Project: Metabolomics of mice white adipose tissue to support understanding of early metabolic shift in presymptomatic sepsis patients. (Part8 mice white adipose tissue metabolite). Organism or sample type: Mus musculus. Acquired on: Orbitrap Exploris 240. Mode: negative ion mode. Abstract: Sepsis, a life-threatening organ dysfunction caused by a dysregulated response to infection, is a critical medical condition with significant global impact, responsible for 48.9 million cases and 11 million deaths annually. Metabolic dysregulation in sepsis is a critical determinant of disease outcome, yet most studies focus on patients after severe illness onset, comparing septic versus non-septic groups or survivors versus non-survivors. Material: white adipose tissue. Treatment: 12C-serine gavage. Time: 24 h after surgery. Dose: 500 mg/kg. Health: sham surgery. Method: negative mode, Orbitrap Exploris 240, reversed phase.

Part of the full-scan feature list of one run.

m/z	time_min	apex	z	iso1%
189.871	4.14	1.1e5	-	-
173.926	4.14	1.1e5	-	-
91.912	4.14	1.1e5	-	-
252.916	4.14	1.0e5	-	-
123.878	4.14	9.9e4	-	-
144.923	4.14	9.1e4	1	15
265.890	4.14	9.1e4	-	-
275.919	4.14	8.9e4	-	-
143.884	4.14	7.7e4	-	-
85.947	4.14	6.5e4	-	-
220.909	4.14	6.4e4	-	-
169.907	4.14	6.3e4	-	-
141.912	4.14	6.0e4	-	-
157.863	4.14	5.1e4	-	-
295.882	4.14	4.5e4	-	-
119.907	4.14	4.2e4	-	-
342.825	4.14	3.3e4	-	-
101.934	4.14	3.0e4	-	-
159.860	4.14	2.8e4	-	-
213.873	4.16	1.2e5	-	-
309.856	4.16	5.6e4	-	-
267.887	4.16	3.8e4	-	-
315.864	4.16	3.1e4	-	-
159.894	4.17	5.6e4	-	-
453.786	4.18	8.6e4	-	-
512.794	4.18	3.9e4	-	-
646.687	4.18	3.0e4	-	-
187.889	4.18	2.7e4	-	-
242.887	4.19	7.8e4	-	-
611.718	4.19	4.9e4	1	33
463.793	4.19	4.7e4	1	34
657.716	4.19	4.1e4	-	-
455.758	4.19	3.8e4	-	-
238.875	4.21	1.4e5	-	-
303.913	4.21	1.1e5	-	-
352.853	4.21	9.7e4	-	-
496.790	4.21	5.3e4	-	-
75.009	4.21	3.2e4	-	-
244.884	4.21	3.1e4	-	-
218.868	4.21	2.9e4	-	-
293.885	4.22	1.2e5	-	-
240.872	4.22	5.0e4	-	-
500.785	4.22	5.0e4	-	-
216.870	4.22	3.7e4	-	-
133.907	4.23	9.2e4	-	-
455.787	4.23	4.6e4	-	-
461.795	4.23	4.5e4	-	-
232.930	4.25	1.0e5	-	-
234.928	4.26	6.5e4	-	-
263.866	4.26	4.4e4	-	-
190.888	4.26	3.3e4	-	-
255.936	4.26	3.0e4	-	-
117.019	4.29	3.5e4	-	-
137.036	4.36	1.0e5	-	-
253.965	4.36	3.7e4	-	-
572.081	4.43	4.4e4	-	-
145.941	4.44	4.7e4	-	-
133.907	4.45	1.0e5	-	-
237.934	4.50	1.4e5	-	-
227.905	4.50	1.1e5	-	-
247.962	4.50	1.1e5	-	-
229.902	4.50	7.8e4	-	-
103.040	4.50	7.6e4	-	-
239.931	4.50	4.4e4	-	-
193.944	4.50	2.8e4	-	-
191.020	4.53	4.2e4	-	-
248.925	4.55	1.5e5	-	-
250.922	4.55	9.7e4	-	-
296.956	4.55	5.0e4	-	-
306.058	4.60	1.2e5	-	-
342.987	4.60	7.6e4	-	-
403.904	4.60	6.4e4	-	-
405.901	4.60	6.0e4	-	-
212.882	4.60	4.2e4	-	-
390.933	4.60	3.9e4	-	-
210.885	4.62	4.7e4	-	-
133.907	4.64	9.2e4	-	-
85.947	4.65	5.0e4	-	-
119.908	4.66	4.0e4	-	-
246.965	4.68	4.1e4	-	-
138.860	4.70	3.1e4	-	-
275.906	4.71	2.8e4	-	-
277.877	4.72	3.0e4	-	-
298.835	4.73	4.1e4	-	-
305.860	4.76	2.9e4	-	-
257.914	4.77	8.3e4	-	-
316.801	4.78	5.9e4	-	-
227.902	4.78	2.7e4	-	-
137.036	4.79	3.0e4	-	-
337.044	4.80	6.5e4	-	-
197.808	4.82	1.1e5	-	-
285.853	4.82	5.3e4	-	-
179.842	4.82	3.5e4	-	-
232.859	4.82	2.8e4	-	-
235.944	4.84	4.2e4	-	-
225.916	4.84	3.8e4	-	-
279.906	4.88	4.6e4	-	-
218.868	4.88	3.3e4	-	-
217.871	4.88	2.9e4	-	-
230.843	4.89	5.8e4	-	-
227.905	4.91	5.5e4	-	-
148.879	4.94	1.1e5	-	-
173.926	4.94	1.0e5	-	-
195.811	4.94	9.7e4	-	-
133.907	4.94	9.1e4	-	-
228.846	4.94	8.9e4	-	-
119.907	4.94	7.9e4	-	-
210.879	4.94	5.3e4	-	-
224.895	4.94	4.8e4	-	-
163.897	4.94	4.5e4	-	-
150.876	4.94	4.2e4	-	-
159.860	4.94	4.1e4	-	-
173.876	4.94	3.6e4	-	-
255.861	4.94	2.8e4	-	-
158.939	4.94	2.8e4	-	-
211.831	4.94	2.8e4	-	-
201.889	4.95	9.9e4	-	-
283.856	4.95	8.2e4	-	-
165.844	4.95	8.2e4	-	-
122.894	4.95	6.5e4	-	-
171.879	4.95	4.2e4	-	-
177.845	4.95	3.3e4	-	-
203.886	4.96	6.3e4	-	-
157.899	4.96	4.5e4	-	-
215.905	4.96	3.0e4	-	-
247.962	4.99	4.6e4	-	-
303.050	5.04	1.1e5	-	-
427.915	5.04	8.5e4	-	-
395.932	5.04	5.1e4	-	-
511.920	5.04	4.5e4	-	-
389.943	5.04	3.9e4	-	-
325.108	5.06	1.3e5	-	-
256.955	5.06	1.2e5	-	-
429.912	5.06	8.5e4	-	-
335.061	5.06	7.7e4	-	-
512.929	5.06	6.7e4	-	-
414.945	5.06	5.9e4	-	-
383.043	5.06	4.6e4	-	-
469.955	5.06	4.2e4	-	-
415.004	5.06	3.4e4	-	-
228.960	5.07	3.1e4	-	-
237.934	5.08	5.9e4	-	-
247.885	5.08	3.1e4	-	-
229.902	5.09	3.6e4	-	-
282.084	5.11	1.1e5	-	-
265.890	5.11	5.8e4	-	-
133.907	5.13	9.8e4	-	-
144.923	5.13	9.7e4	-	-
165.844	5.13	8.3e4	-	-
119.908	5.13	5.6e4	-	-
197.808	5.14	1.1e5	-	-
195.811	5.14	9.5e4	-	-
309.113	5.16	3.2e4	-	-
217.851	5.16	2.8e4	-	-
223.840	5.17	3.9e4	-	-
267.848	5.20	5.0e4	-	-
265.851	5.21	7.3e4	-	-
227.879	5.21	2.7e4	-	-
187.873	5.24	1.3e5	-	-
148.879	5.24	1.2e5	-	-
189.870	5.24	9.6e4	-	-
199.805	5.24	5.7e4	-	-
159.897	5.24	3.9e4	-	-
170.833	5.26	1.2e5	-	-
255.822	5.26	8.8e4	-	-
242.852	5.26	3.9e4	-	-
143.884	5.27	6.2e4	-	-
230.843	5.27	6.2e4	-	-
210.879	5.27	4.8e4	-	-
216.871	5.27	3.1e4	-	-
218.868	5.27	3.0e4	-	-
293.885	5.28	1.1e5	-	-
133.907	5.28	1.1e5	-	-
213.873	5.28	1.0e5	-	-
169.925	5.28	6.3e4	-	-
533.775	5.28	5.5e4	-	-
240.872	5.28	5.4e4	-	-
611.718	5.28	5.2e4	-	-
500.784	5.28	3.1e4	-	-
654.720	5.28	3.1e4	-	-
349.836	5.30	4.2e4	-	-
599.717	5.30	2.8e4	-	-
252.916	5.32	8.0e4	-	-
259.816	5.32	3.5e4	-	-
420.841	5.32	3.2e4	-	-
238.875	5.33	1.4e5	-	-
201.889	5.33	1.2e5	-	-
123.878	5.33	9.4e4	-	-
173.926	5.33	8.5e4	-	-
283.856	5.33	7.2e4	-	-
224.895	5.33	5.9e4	-	-
185.875	5.33	4.8e4	-	-
145.881	5.33	4.8e4	-	-
101.934	5.33	3.3e4	-	-
257.819	5.35	8.9e4	-	-
228.846	5.35	8.4e4	-	-
203.844	5.35	4.5e4	-	-
235.858	5.35	3.4e4	-	-
191.860	5.35	2.8e4	-	-
122.894	5.36	7.2e4	-	-
